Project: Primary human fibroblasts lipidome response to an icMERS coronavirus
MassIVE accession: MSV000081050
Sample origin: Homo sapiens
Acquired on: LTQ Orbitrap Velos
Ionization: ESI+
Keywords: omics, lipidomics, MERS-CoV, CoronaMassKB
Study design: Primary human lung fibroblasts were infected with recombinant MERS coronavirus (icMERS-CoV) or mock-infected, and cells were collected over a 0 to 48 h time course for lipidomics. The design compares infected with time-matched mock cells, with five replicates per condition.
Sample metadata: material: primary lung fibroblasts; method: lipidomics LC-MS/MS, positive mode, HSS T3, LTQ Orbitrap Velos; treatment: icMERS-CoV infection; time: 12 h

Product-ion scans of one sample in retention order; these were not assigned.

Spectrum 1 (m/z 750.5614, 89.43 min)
184.032 (41), 185.017 (14), 203.171 (7), 251.065 (7), 283.291 (12), 364.376 (21), 365.372 (8), 366.280 (6), 387.182 (13), 390.358 (48), 395.485 (7), 478.044 (8), 479.519 (16), 507.657 (9), 524.811 (17), 555.385 (9), 579.795 (7), 604.628 (10), 608.380 (8), 626.715 (100), 645.193 (14), 648.711 (10), 651.123 (18), 663.350 (9), 665.569 (19), 668.404 (11), 688.637 (6), 690.778 (10), 692.963 (10), 705.526 (13), 708.662 (12), 714.561 (14), 715.863 (24), 731.668 (7), 732.729 (44), 733.755 (38)

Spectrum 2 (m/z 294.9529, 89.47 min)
132.897 (7), 138.001 (52), 142.148 (8), 147.911 (8), 149.814 (7), 161.092 (8), 162.001 (23), 178.974 (9), 179.028 (100), 193.227 (7), 197.037 (18), 207.962 (8), 215.845 (8), 222.980 (9), 225.046 (8), 237.059 (22), 239.000 (7), 277.076 (9), 294.952 (40)

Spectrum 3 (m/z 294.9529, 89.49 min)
137.022 (5), 143.143 (7), 151.160 (7), 178.974 (17), 180.080 (6), 181.068 (6), 207.060 (6), 208.031 (6), 209.202 (6), 221.162 (7), 224.211 (10), 235.166 (17), 237.148 (14), 249.257 (12), 252.227 (5), 253.220 (14), 276.223 (15), 277.164 (100), 278.255 (20)

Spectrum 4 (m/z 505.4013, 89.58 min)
179.079 (11), 217.231 (8), 248.217 (8), 270.316 (7), 291.215 (8), 295.194 (8), 311.386 (8), 312.199 (5), 333.275 (13), 335.239 (5), 345.377 (6), 357.228 (4), 374.220 (9), 375.369 (4), 376.282 (7), 383.280 (5), 384.435 (11), 401.417 (4), 420.160 (8), 428.429 (6), 437.222 (4), 439.684 (8), 445.363 (59), 447.350 (7), 462.269 (10), 463.346 (15), 469.814 (11), 487.503 (100), 488.450 (38), 489.263 (5), 496.911 (53)

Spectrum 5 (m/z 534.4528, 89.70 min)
177.047 (7), 180.104 (11), 212.166 (6), 247.151 (4), 264.260 (13), 314.325 (5), 347.162 (4), 349.300 (10), 350.364 (6), 351.247 (15), 362.317 (7), 387.399 (8), 395.366 (8), 399.485 (8), 404.403 (16), 411.208 (6), 429.444 (5), 437.382 (6), 439.442 (15), 449.191 (24), 452.510 (21), 460.361 (4), 471.888 (13), 474.263 (47), 475.447 (35), 476.584 (40), 490.366 (9), 492.420 (8), 496.299 (7), 498.401 (17), 503.445 (9), 505.867 (4), 506.550 (13), 516.525 (100), 517.404 (64), 526.679 (6)

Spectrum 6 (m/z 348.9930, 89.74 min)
81.003 (4), 127.084 (11), 148.921 (11), 161.108 (5), 163.193 (5), 164.940 (5), 176.974 (9), 191.181 (5), 193.089 (9), 221.240 (18), 223.238 (6), 223.905 (5), 231.196 (6), 233.224 (8), 235.172 (9), 241.187 (9), 245.303 (7), 247.306 (6), 249.000 (21), 252.196 (6), 260.247 (12), 275.138 (6), 276.151 (5), 285.782 (8), 289.164 (5), 291.211 (19), 302.329 (9), 304.160 (7), 305.220 (12), 307.253 (27), 313.342 (19), 321.367 (5), 330.323 (13), 331.368 (100), 332.267 (8), 346.239 (11)

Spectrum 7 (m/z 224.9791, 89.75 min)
105.034 (1), 108.904 (1), 138.001 (5), 156.011 (1), 162.001 (2), 166.958 (18), 166.979 (1), 179.027 (3), 183.113 (3), 184.968 (1), 196.967 (2), 207.150 (1), 207.976 (1), 224.979 (100)

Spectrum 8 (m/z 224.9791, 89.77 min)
80.975 (5), 122.868 (5), 137.090 (6), 141.135 (8), 150.183 (7), 151.187 (7), 164.133 (4), 165.117 (19), 167.996 (8), 169.088 (7), 179.004 (100), 181.057 (6), 182.162 (13), 183.079 (30), 184.043 (38), 189.185 (10), 197.109 (23), 201.889 (6), 206.077 (26), 207.051 (87), 208.982 (7)

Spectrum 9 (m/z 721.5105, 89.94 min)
183.981 (60), 219.156 (23), 271.261 (16), 353.174 (18), 395.118 (20), 427.442 (22), 435.273 (25), 462.445 (29), 463.351 (22), 464.120 (31), 479.509 (20), 547.620 (19), 578.607 (26), 580.518 (19), 595.504 (22), 597.552 (15), 598.650 (19), 606.648 (22), 615.145 (15), 633.630 (20), 636.503 (27), 638.943 (21), 639.702 (16), 654.002 (21), 659.105 (19), 659.802 (20), 661.150 (62), 661.762 (80), 663.593 (71), 676.922 (16), 678.453 (27), 685.736 (22), 694.728 (15), 702.981 (78), 703.722 (100), 704.851 (26)

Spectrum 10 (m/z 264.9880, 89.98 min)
221.993 (7), 222.977 (100), 223.978 (67), 224.979 (25), 264.987 (68)

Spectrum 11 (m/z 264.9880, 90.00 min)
132.164 (83), 133.076 (100), 148.907 (5), 155.161 (6), 165.138 (5), 166.137 (5), 177.135 (18), 178.150 (6), 179.138 (5), 195.142 (8), 204.181 (5), 205.159 (28), 206.116 (14), 207.196 (16), 208.189 (8), 209.128 (10), 211.245 (6), 219.000 (6), 221.186 (6), 222.064 (4), 223.138 (13), 229.112 (11), 246.164 (22), 247.250 (86), 248.216 (15)

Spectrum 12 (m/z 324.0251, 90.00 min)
222.977 (19), 264.004 (44), 264.988 (100)

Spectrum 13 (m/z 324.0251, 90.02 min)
121.028 (8), 123.117 (4), 168.084 (6), 179.059 (16), 185.085 (10), 197.038 (6), 208.793 (7), 211.169 (4), 223.153 (5), 235.137 (5), 238.022 (9), 239.194 (23), 251.013 (6), 258.263 (5), 261.185 (5), 262.324 (5), 264.022 (100), 265.046 (42), 266.140 (13), 267.174 (6), 278.307 (13), 280.216 (15), 281.235 (9), 282.117 (6), 287.264 (11), 295.363 (6), 303.844 (8), 305.244 (39), 306.329 (85), 307.339 (36)

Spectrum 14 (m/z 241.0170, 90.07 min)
181.023 (100), 181.982 (65), 183.165 (5), 199.076 (14), 205.254 (10), 222.170 (4), 223.171 (62)

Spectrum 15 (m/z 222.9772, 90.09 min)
111.074 (4), 123.083 (5), 135.156 (10), 149.121 (8), 152.136 (4), 153.132 (19), 162.013 (9), 167.068 (10), 177.087 (25), 180.910 (7), 182.009 (29), 195.140 (9), 205.179 (100), 206.078 (7)
